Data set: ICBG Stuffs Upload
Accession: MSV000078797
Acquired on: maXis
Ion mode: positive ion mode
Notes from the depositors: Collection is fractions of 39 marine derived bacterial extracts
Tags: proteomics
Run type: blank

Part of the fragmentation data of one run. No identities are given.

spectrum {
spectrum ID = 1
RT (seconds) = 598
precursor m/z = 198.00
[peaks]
mz: 120.95, ab: 999 / mz: 174.97, ab: 977 / mz: 156.97, ab: 593 / mz: 122.95, ab: 577 / mz: 138.96, ab: 472 /
mz: 140.96, ab: 439 / mz: 176.98, ab: 423 / mz: 158.97, ab: 401 / mz: 66.23, ab: 351 / mz: 155.94, ab: 346
}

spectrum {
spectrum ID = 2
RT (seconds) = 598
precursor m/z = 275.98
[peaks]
mz: 216.94, ab: 999 / mz: 183.91, ab: 685 / mz: 234.95, ab: 652 / mz: 198.93, ab: 638 / mz: 168.93, ab: 414 /
mz: 180.92, ab: 333 / mz: 93.36, ab: 309 / mz: 199.93, ab: 304 / mz: 236.95, ab: 304 / mz: 119.08, ab: 290
}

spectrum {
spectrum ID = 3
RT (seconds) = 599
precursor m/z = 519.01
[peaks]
mz: 454.92, ab: 999 / mz: 339.47, ab: 931 / mz: 320.47, ab: 815 / mz: 320.91, ab: 766 / mz: 453.96, ab: 747 /
mz: 385.98, ab: 640 / mz: 390.15, ab: 640 / mz: 175.98, ab: 630 / mz: 384.82, ab: 630 / mz: 247.93, ab: 621
}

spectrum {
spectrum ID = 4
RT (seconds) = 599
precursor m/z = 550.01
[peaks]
mz: 115.96, ab: 999 / mz: 368.47, ab: 420 / mz: 211.93, ab: 405 / mz: 339.49, ab: 349 / mz: 479.24, ab: 339 /
mz: 491.28, ab: 320 / mz: 454.01, ab: 306 / mz: 431.77, ab: 297 / mz: 312.48, ab: 288 / mz: 348.48, ab: 259
}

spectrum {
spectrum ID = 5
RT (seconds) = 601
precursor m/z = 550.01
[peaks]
mz: 115.96, ab: 999 / mz: 166.94, ab: 469 / mz: 77.74, ab: 362 / mz: 411.95, ab: 326 / mz: 498.49, ab: 306 /
mz: 241.97, ab: 301 / mz: 453.79, ab: 296 / mz: 491.06, ab: 296 / mz: 185.94, ab: 285 / mz: 429.25, ab: 275
}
